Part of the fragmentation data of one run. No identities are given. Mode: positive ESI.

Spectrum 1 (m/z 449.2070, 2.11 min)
strong (over 50%) at m/z 249.1017 405.2162 449.2087.
medium (15 to 50%) at m/z 70.0133 86.0479 96.0364 102.0102 120.0398 130.0125 141.0647 152.0482 153.0309 153.0686 166.0551 173.0984 175.0849 201.0963 203.0903 241.1054 250.1037 258.1333 302.1301 346.1636 388.1885 406.2169.
weak (up to 15%) at m/z 180.0455 181.0668 183.0946.

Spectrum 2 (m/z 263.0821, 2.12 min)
strong (over 50%) at m/z 91.0071 130.0264 157.0428 175.0559.
medium (15 to 50%) at m/z 92.0113 120.0404 147.0560 158.0264 203.0544.
weak (up to 15%) at m/z 83.9952 84.0322 98.9297 102.9239 103.0069 116.9464 131.0284 132.0073 134.9611 139.9657 144.0477 157.9807 159.0604 172.0421 176.0584 182.9769 200.9921 245.0704 261.1201.

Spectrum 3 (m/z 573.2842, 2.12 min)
strong (over 50%) at m/z 127.0473 155.0481 187.0786 247.0884 286.0840.
medium (15 to 50%) at m/z 70.0127 86.0126 86.0474 129.0638 171.0453 199.0813 201.0961 227.0783 228.0760 268.0746 268.1075 270.1228 325.1368 371.1816 385.1610 387.2124 399.1757 417.1724 470.2534 474.2132 514.2301 571.2537 573.2842.

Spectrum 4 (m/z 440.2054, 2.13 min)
strong (over 50%) at m/z 169.1024 266.0939.
medium (15 to 50%) at m/z 70.0124 83.9949 102.0109 120.0394 130.0124 156.0432 183.0510 244.1082 267.0954 319.0462 337.1739.
weak (up to 15%) at m/z 84.0325 86.0114 86.0485 110.0286 129.0658 144.0076 147.0418 155.0458 169.0276 170.1046 189.0557 197.1014 227.0762 238.0927 326.1607.

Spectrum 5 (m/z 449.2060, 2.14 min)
strong (over 50%) at m/z 249.1018 405.2157 449.2062.
medium (15 to 50%) at m/z 86.0477 96.0355 112.0440 120.0403 124.0355 129.0633 130.0115 136.0375 141.0306 141.0658 152.0470 153.0674 185.0631 199.0800 203.0903 258.1349 302.1295 346.1630 406.2162.
weak (up to 15%) at m/z 102.0100 116.0297 158.0575 175.0805 181.0697 250.1054.

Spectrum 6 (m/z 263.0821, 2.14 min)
strong (over 50%) at m/z 91.0075 130.0260 157.0434 175.0561.
medium (15 to 50%) at m/z 98.9299 120.0405 132.0045 158.0268 203.0554 245.0699.
weak (up to 15%) at m/z 92.0094 102.9204 103.0146 110.0297 116.9449 120.9377 127.9955 131.0291 132.0410 134.9590 146.0248 147.0547 157.9835 159.0237 159.0590 176.0585 185.9628 201.0752.

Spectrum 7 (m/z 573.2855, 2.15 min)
strong (over 50%) at m/z 127.0475 155.0472 286.0855.
medium (15 to 50%) at m/z 70.0130 129.0634 171.0446 187.0789 201.0986 227.0797 247.0893 268.0734 270.1264 325.1353 371.1825 399.1746 417.1706 474.2148 514.2301 571.2515 573.2852.
weak (up to 15%) at m/z 86.0481 199.0793 244.1081 268.1089 286.1224 287.0908 385.1614 475.2177.

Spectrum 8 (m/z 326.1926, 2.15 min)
strong (over 50%) at m/z 229.1316.
medium (15 to 50%) at m/z 70.0135 84.0324 230.1335.
weak (up to 15%) at m/z 83.9959 98.0156 110.0288 120.0399 126.0157 129.0632 130.0273 132.9208 141.0677 157.9819 166.0259 181.0690 195.9595 199.0811 241.0630 248.0720 273.0598 283.0365 286.0972 296.0757 297.0241 297.0628 314.0862 326.1909.

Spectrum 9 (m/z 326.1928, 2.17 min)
strong (over 50%) at m/z 229.1305.
medium (15 to 50%) at m/z 70.0129 326.1939.
weak (up to 15%) at m/z 71.0162 72.0297 83.9958 84.0336 98.0144 110.0310 120.0406 129.0633 132.0634 136.0377 139.0485 167.0868 181.0635 183.1215 191.0283 195.0845 209.0676 213.0298 230.1332 255.0433 273.0593 283.0440 296.0746 297.0572 314.0893.

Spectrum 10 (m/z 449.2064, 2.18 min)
strong (over 50%) at m/z 120.0406 141.0664 249.1001 258.1345 405.2150 449.2060.
medium (15 to 50%) at m/z 70.0131 86.0487 96.0359 112.0452 116.0291 130.0124 152.0483 153.0313 153.0681 155.0477 166.0573 180.0476 183.0952 185.0635 199.0785 203.0923 247.0890 250.1063 302.1317 346.1628 388.1871 406.2173.

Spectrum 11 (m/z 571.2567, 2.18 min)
strong (over 50%) at m/z 127.0476 155.0472 286.0847 474.2133.
medium (15 to 50%) at m/z 70.0129 171.0446 187.0784 201.0954 227.0799 244.1061 247.0896 268.0739 268.1086 286.1234 371.1799 385.1626 399.1773 417.1718 456.2050 514.2307 569.2903 571.2531.
weak (up to 15%) at m/z 86.0120 86.0492 129.0636 189.0582 325.1357 475.2185.

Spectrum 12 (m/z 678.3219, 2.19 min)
strong (over 50%) at m/z 244.1077 322.0993 435.1908 678.3187.
medium (15 to 50%) at m/z 147.0411 235.0598 304.0875 331.1461 332.1328 344.1682 389.1789 407.1951 417.1810 436.1900.
weak (up to 15%) at m/z 129.0642 155.0473 201.0950 227.0787 245.0526 245.1093 247.0914 294.1021 305.0935 323.1036 408.2008 418.1853 675.3242 676.3034.

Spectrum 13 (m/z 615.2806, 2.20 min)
strong (over 50%) at m/z 247.0894.
medium (15 to 50%) at m/z 129.0639 240.1116 369.1657 615.2814.
weak (up to 15%) at m/z 70.0131 84.0322 150.0238 181.0673 195.0839 209.0659 222.0991 241.1148 248.0924 249.0872 286.1218 323.1562 333.1429 341.1704 351.1533 352.1560 358.1316 370.1686 376.1431 466.2245 597.2709.

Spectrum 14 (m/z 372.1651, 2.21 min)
strong (over 50%) at m/z 86.0486 148.0251 197.1011.
medium (15 to 50%) at m/z 83.9959 102.0107 129.0631 130.0107.
weak (up to 15%) at m/z 70.0126 72.0294 84.0317 110.0277 113.0304 120.0417 127.0480 129.0270 130.0462 130.0664 141.0291 149.0267 155.0465 156.0387 169.1005 181.0658 198.1032 217.0560 225.0995 261.1258 275.0610.

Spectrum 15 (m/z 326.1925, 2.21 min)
strong (over 50%) at m/z 229.1313.
medium (15 to 50%) at m/z 70.0132.
weak (up to 15%) at m/z 83.9952 84.0307 86.0514 98.0158 110.0306 113.0302 120.0399 126.0177 129.0650 183.1193 195.0834 230.1342 255.0465 273.0575 296.0713 297.0595 326.1921.

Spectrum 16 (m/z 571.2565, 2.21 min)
strong (over 50%) at m/z 127.0480 155.0480 286.0851 474.2127.
medium (15 to 50%) at m/z 70.0128 110.0284 171.0445 187.0781 189.0582 199.0799 201.0952 227.0802 244.1059 247.0892 268.0736 268.1097 286.1206 371.1799 385.1623 399.1782 417.1714 514.2270 569.2916 571.2587.
weak (up to 15%) at m/z 86.0124 197.1010 340.1700 456.2009.

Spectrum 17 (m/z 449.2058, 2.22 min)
strong (over 50%) at m/z 120.0400 141.0658 249.1016 405.2164 449.2069.
medium (15 to 50%) at m/z 70.0151 83.9972 86.0481 96.0350 102.0118 110.0283 129.0628 130.0120 136.0410 147.0417 148.0248 152.0464 153.0679 159.0580 166.0563 175.0839 181.0667 185.0622 195.0953 203.0918 223.0894 258.1350 346.1626.

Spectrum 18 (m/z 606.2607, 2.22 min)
strong (over 50%) at m/z 203.0754 217.0572 231.0741 245.0539 346.1122.
medium (15 to 50%) at m/z 102.0110 129.0636 171.0442 185.0622 197.1014 204.0775 243.1126 475.1624.
weak (up to 15%) at m/z 86.0115 86.0490 159.0432 168.0350 187.0431 189.0589 199.0425 227.0410 270.1237 298.1237 328.1010 358.1512 376.1578 419.1861 606.2647.

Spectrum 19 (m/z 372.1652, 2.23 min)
strong (over 50%) at m/z 83.9961 86.0489 130.0113 148.0251 197.1008.
medium (15 to 50%) at m/z 102.0106 127.0474 129.0636 155.0479.
weak (up to 15%) at m/z 70.0132 72.0292 84.0325 87.0527 110.0288 113.0279 120.0424 128.0299 129.0260 139.0494 141.0286 141.0695 149.0290 152.0731 156.0485 169.0639 198.1035 225.0972 227.0773.

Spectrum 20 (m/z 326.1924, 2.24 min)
strong (over 50%) at m/z 229.1308.
medium (15 to 50%) at m/z 70.0132.
weak (up to 15%) at m/z 71.0159 83.9961 84.0317 86.0470 98.0152 110.0290 120.0401 126.0158 129.0624 136.0381 157.9787 167.0830 183.1186 195.0854 230.1340 326.1936.

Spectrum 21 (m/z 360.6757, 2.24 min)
strong (over 50%) at m/z 110.0285 116.0298 129.0634.
medium (15 to 50%) at m/z 83.9964 84.0325 86.0492 156.0427 176.0865 226.0955 235.0952.
weak (up to 15%) at m/z 70.0142 87.9918 102.0103 104.9900 163.0409 166.0269 181.0306 181.0674 197.0997 199.0803 223.1313 244.1066 251.1296 253.1083 289.1411 337.1385 355.1475 360.6737.

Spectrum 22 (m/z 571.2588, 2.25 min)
strong (over 50%) at m/z 127.0475 155.0470 187.0788 286.0853.
medium (15 to 50%) at m/z 70.0127 86.0485 110.0293 171.0449 189.0589 199.0787 217.0576 227.0808 244.1080 247.0886 268.0725 268.1104 286.1204 371.1809 399.1759 417.1735 456.2029 474.2113 569.2896 571.2584.
weak (up to 15%) at m/z 147.0403 197.1003 201.0966 514.2306.

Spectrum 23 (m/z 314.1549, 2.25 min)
strong (over 50%) at m/z 83.9960 86.0489 149.0247 197.1003.
medium (15 to 50%) at m/z 104.9905 110.0280 129.0273.
weak (up to 15%) at m/z 70.0116 72.0295 84.0337 86.0150 90.0068 99.9922 101.0273 102.0091 111.0294 120.0407 129.0647 130.0106 137.0351 142.0493 143.0829 147.0779 148.0240 150.0267 152.0468 169.1012 198.1049.

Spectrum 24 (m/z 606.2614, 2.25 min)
strong (over 50%) at m/z 203.0754 217.0568 231.0736 243.1108 245.0549 346.1104.
medium (15 to 50%) at m/z 86.0481 102.0106 129.0627 132.0638 140.0335 171.0468 185.0633 189.0582 197.0999 244.0717 244.1086 328.0995 343.1479 376.1606 419.1846 475.1599 603.2972.
weak (up to 15%) at m/z 204.0783 213.0637 227.0421 356.0913 606.2687.

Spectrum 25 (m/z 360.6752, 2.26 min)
strong (over 50%) at m/z 110.0287 116.0294 129.0636.
medium (15 to 50%) at m/z 70.0130 83.9960 84.0325 156.0437 176.0868 226.0959.
weak (up to 15%) at m/z 86.0485 102.0103 111.0329 120.0385 155.0468 166.0284 181.0305 197.1016 209.0324 209.0659 223.1305 235.0963 244.1077 251.1279 253.1090 289.1408 337.1370 355.1489 360.6719.

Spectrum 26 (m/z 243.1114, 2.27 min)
strong (over 50%) at m/z 83.9964 86.0484.
medium (15 to 50%) at m/z 98.9306 116.9453 129.0280 197.0999.
weak (up to 15%) at m/z 69.0166 70.0096 84.0322 84.9093 84.9993 87.0545 97.9474 110.0280 113.0309 120.0412 123.9684 132.0640 134.9605 136.9946 139.9654 152.0708 152.9698 156.9940 159.9926 167.9569 198.1040 200.9865.

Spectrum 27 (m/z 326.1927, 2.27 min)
strong (over 50%) at m/z 229.1307.
medium (15 to 50%) at m/z 70.0131.
weak (up to 15%) at m/z 71.0168 83.9955 84.0330 86.0482 98.0153 110.0288 120.0398 126.0159 129.0629 132.0626 136.0370 167.0860 183.1197 230.1342 231.1308 326.1927.

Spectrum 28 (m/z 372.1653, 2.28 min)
strong (over 50%) at m/z 86.0490 127.0479 130.0119 148.0258 155.0473 197.1011.
medium (15 to 50%) at m/z 70.0144 83.9959 102.0120 129.0632 156.0433.
weak (up to 15%) at m/z 84.0340 87.0512 110.0282 120.0415 128.0525 129.0268 130.0485 131.0159 132.0631 141.0287 157.0664 185.0630 196.0806 198.1028 201.0963 242.0921 258.1237.

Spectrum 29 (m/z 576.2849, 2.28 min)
strong (over 50%) at m/z 217.0564.
medium (15 to 50%) at m/z 189.0582 261.1237 316.1350.
weak (up to 15%) at m/z 86.0486 102.0112 126.0159 129.0637 130.0121 148.0251 155.0463 171.0441 185.1360 190.0623 197.1011 201.0957 213.1348 218.0595 244.1089 262.1270 270.1251 286.0846 287.0850 288.1399 317.1360 429.2272 474.2147 573.2911.

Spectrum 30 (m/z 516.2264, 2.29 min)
strong (over 50%) at m/z 173.0607.
medium (15 to 50%) at m/z 86.0483 129.0635 197.0994 231.0381.
weak (up to 15%) at m/z 70.0135 72.0287 84.0330 102.0107 116.0304 120.0406 127.0482 130.0114 148.0254 155.0476 156.0442 169.1018 171.0810 174.0638 185.0268 189.0590 199.0803 201.0948 202.0562 203.0378 240.1123 298.1601 514.2577.

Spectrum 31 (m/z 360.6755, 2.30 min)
strong (over 50%) at m/z 110.0290 116.0293 129.0637.
medium (15 to 50%) at m/z 70.0133 83.9962 84.0320 86.0484 156.0435 176.0874 226.0949.
weak (up to 15%) at m/z 102.0117 111.0317 155.0476 163.0427 166.0288 181.0307 197.1016 207.1219 215.1152 223.1306 235.0960 244.1085 251.1291 253.1078 289.1428 337.1385 355.1494 360.6743.

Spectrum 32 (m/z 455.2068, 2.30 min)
strong (over 50%) at m/z 215.1135.
medium (15 to 50%) at m/z 70.0130.
weak (up to 15%) at m/z 83.9964 102.0103 129.0269 167.0495 169.1017 181.0683 195.0476 213.0626 216.1167 241.0599.

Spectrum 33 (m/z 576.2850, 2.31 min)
strong (over 50%) at m/z 217.0566.
medium (15 to 50%) at m/z 189.0584 261.1235 316.1357.
weak (up to 15%) at m/z 70.0136 72.0293 86.0130 86.0483 102.0116 127.0471 129.0637 148.0251 155.0467 171.0440 185.1355 190.0617 201.0951 213.1337 215.1135 218.0601 229.0935 286.0857 287.0904 317.1371 429.2245 474.2172 573.2880 574.2831.

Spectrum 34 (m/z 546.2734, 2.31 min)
strong (over 50%) at m/z 86.0485 159.0428 187.0422 247.1063 300.1396.
medium (15 to 50%) at m/z 70.0131 141.0303 148.0253 155.0464 169.1020 171.0811 185.1352 197.1006 199.0800 213.1339 215.1120 226.0945 258.0878 272.1405 298.1575 301.1407 373.1611 544.2897.
weak (up to 15%) at m/z 102.0113 129.0626 198.0975 213.0587 244.1058.

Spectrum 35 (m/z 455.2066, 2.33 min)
strong (over 50%) at m/z 215.1138.
medium (15 to 50%) at m/z 70.0132.
weak (up to 15%) at m/z 83.9960 102.0107 167.0492 169.1020 181.0673 195.0490 213.0619 216.1170 241.0585.

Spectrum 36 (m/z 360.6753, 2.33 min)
strong (over 50%) at m/z 110.0287 116.0294 129.0632.
medium (15 to 50%) at m/z 70.0133 83.9959 84.0326 86.0487 155.0481 156.0438 176.0885 251.1285.
weak (up to 15%) at m/z 127.0471 166.0308 181.0297 197.0996 207.1254 215.1131 223.1326 226.0949 235.0960 244.1062 253.1088 289.1419 299.0745 317.0851 337.1391 351.2347 355.1490.

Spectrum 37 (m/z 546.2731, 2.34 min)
strong (over 50%) at m/z 86.0483 187.0426 247.1068 300.1393.
medium (15 to 50%) at m/z 70.0127 129.0629 148.0253 155.0478 159.0422 169.1020 171.0809 175.0871 185.1354 197.1001 199.0795 213.0615 213.1324 215.1138 226.0947 230.0893 272.1409 298.1580 373.1627.
weak (up to 15%) at m/z 72.0289 241.0585 259.0723 301.1401 304.1478.

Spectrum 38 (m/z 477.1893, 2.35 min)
strong (over 50%) at m/z 378.1156 477.1904.
medium (15 to 50%) at m/z 215.1135 237.0979 263.0442.
weak (up to 15%) at m/z 70.0124 86.0481 102.0112 110.0296 120.0407 129.0634 138.0156 159.0426 187.0791 201.0965 215.0796 216.1165 217.0558 229.0948 235.0464 238.1048 245.0566 281.0566 315.0351 366.0840 379.1198 412.0953 465.1580.

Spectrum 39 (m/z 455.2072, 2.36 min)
strong (over 50%) at m/z 215.1138.
medium (15 to 50%) at m/z 70.0130.
weak (up to 15%) at m/z 83.9964 102.0111 167.0494 169.1017 195.0486 213.0617 216.1170 241.0598 292.1118.

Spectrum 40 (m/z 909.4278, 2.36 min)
strong (over 50%) at m/z 215.1137.
medium (15 to 50%) at m/z 455.2071.
weak (up to 15%) at m/z 216.1170 338.1211 409.1978 437.1944 456.2104 583.2717.

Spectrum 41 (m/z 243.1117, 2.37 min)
strong (over 50%) at m/z 83.9956 86.0482.
medium (15 to 50%) at m/z 98.9305 116.9457 134.9583 197.1044.
weak (up to 15%) at m/z 69.0183 70.0145 87.0532 91.0087 95.9998 100.9631 102.0114 110.0267 113.0643 129.0262 139.9657 141.0660 152.0723 152.9741 157.9803 169.1079 175.9936 185.9670 195.0029 198.1049 200.9931 223.0121.

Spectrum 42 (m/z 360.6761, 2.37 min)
strong (over 50%) at m/z 110.0292 116.0290 129.0635.
medium (15 to 50%) at m/z 70.0130 83.9961 84.0321 86.0483 155.0480 156.0441 176.0869 181.0311 201.0963 251.1300.
weak (up to 15%) at m/z 127.0470 132.0630 139.0122 163.0434 166.0279 187.0774 199.0444 223.1323 226.0948 235.0973 244.1079 289.1394 337.1394 351.2404 355.1471.

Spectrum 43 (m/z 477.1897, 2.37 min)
strong (over 50%) at m/z 378.1156 477.1913.
medium (15 to 50%) at m/z 215.1138 237.0985 263.0443.
weak (up to 15%) at m/z 70.0132 83.9970 86.0485 102.0116 110.0285 120.0410 129.0639 130.0112 138.0160 148.0252 187.0790 201.0966 215.0760 217.0567 229.0943 235.0461 238.1007 243.1102 245.0564 281.0555 379.1201 412.0943 465.1566.

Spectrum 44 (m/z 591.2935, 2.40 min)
strong (over 50%) at m/z 332.1314.
medium (15 to 50%) at m/z 110.0289 185.0634 215.1138 223.1313 227.0906 235.0695 251.1290 333.1339 424.7099 425.2108 591.2921.
weak (up to 15%) at m/z 70.0141 129.0632 148.0254 157.0636 213.0613 224.1336 240.1127 314.1179 361.1873 376.1801 379.1988 411.7186 425.7124 460.2469 552.2770 582.2852.

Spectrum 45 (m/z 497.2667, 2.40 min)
strong (over 50%) at m/z 155.0480 230.0900.
medium (15 to 50%) at m/z 127.0478 213.0610.
weak (up to 15%) at m/z 70.0130 86.0491 110.0288 120.0406 128.0512 129.0650 133.0232 136.0376 156.0479 166.0535 169.1021 183.1225 197.1026 201.0962 214.0660 215.1127 231.0926 240.1485 241.0641 268.1458 279.0815.

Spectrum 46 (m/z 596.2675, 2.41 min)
strong (over 50%) at m/z 110.0289 227.0898.
medium (15 to 50%) at m/z 185.0633 213.0617 552.2754 596.2675.
weak (up to 15%) at m/z 86.0488 111.0320 129.0636 138.0281 155.0481 156.0420 171.0461 181.0772 209.0777 214.0639 215.1127 223.1318 228.0921 229.0575 251.1285 257.0556 435.2253 463.2244 481.2360 507.2145 534.2629 553.2781.

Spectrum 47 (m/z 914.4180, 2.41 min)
strong (over 50%) at m/z 583.2700 914.4196.
medium (15 to 50%) at m/z 215.1132 332.1305 484.1983 555.2744 584.2768.
weak (up to 15%) at m/z 129.0627 187.0784 216.1168 235.0700 240.1122 244.1032 333.1375 339.1908 369.1654 455.2060 456.2158 466.1943 477.1870 485.1956 493.1547 537.2670 556.2833 565.2593 581.2510 585.2730 767.3659.

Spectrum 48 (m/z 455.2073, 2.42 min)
strong (over 50%) at m/z 215.1140.
medium (15 to 50%) at m/z 70.0131.
weak (up to 15%) at m/z 83.9959 86.0486 102.0108 110.0284 120.0396 127.0479 129.0266 129.0635 155.0473 167.0499 169.1021 171.0443 181.0669 195.0485 197.1000 213.0616 216.1172 241.0601 292.1112.

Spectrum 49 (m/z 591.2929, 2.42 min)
strong (over 50%) at m/z 332.1312.
medium (15 to 50%) at m/z 110.0289 129.0643 157.0635 185.0630 215.1137 223.1305 235.0702 251.1303 424.7094 591.2921.
weak (up to 15%) at m/z 70.0127 86.0485 102.0111 148.0255 156.0432 189.0580 213.0603 217.0582 217.0917 227.0880 333.1348 361.1832 376.1808 379.1984 425.2078 425.7137 589.2794.

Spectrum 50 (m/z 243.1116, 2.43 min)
strong (over 50%) at m/z 83.9964 86.0486.
medium (15 to 50%) at m/z 132.0643.
weak (up to 15%) at m/z 70.0111 84.0299 85.0008 87.0523 98.9308 110.0262 113.0631 116.9455 120.0413 129.0282 129.0627 134.9584 141.0296 141.0680 152.0712 152.9688 157.9778 197.1005 198.1028.

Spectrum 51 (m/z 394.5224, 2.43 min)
strong (over 50%) at m/z 245.0915.
medium (15 to 50%) at m/z 110.0284 120.0401.
weak (up to 15%) at m/z 70.0134 83.9959 84.0327 86.0482 102.0109 129.0630 130.0120 148.0253 178.1036 187.0778 199.0811 217.0543 217.1085 223.1301 227.0772 235.0689 240.1134 244.1102 246.0938 251.1284 361.1918 376.1812 379.1946 392.1724.

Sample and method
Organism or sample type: Pseudomonas fluorescens
Acquired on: impact HD
Preparation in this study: Culture extracts by C18 SPE, resuspended in 80% methanol with amitriptyline standard; UltiMate 3000 UPLC, Kinetex C18 column (50x2.1 mm), Maxis Q-TOF, ESI positive, 5-100% acetonitrile gradient.
Run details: extract: water; strain: DSM 106121; medium: DSMZ medium 1; setting: growth temperature 30 C
Dataset: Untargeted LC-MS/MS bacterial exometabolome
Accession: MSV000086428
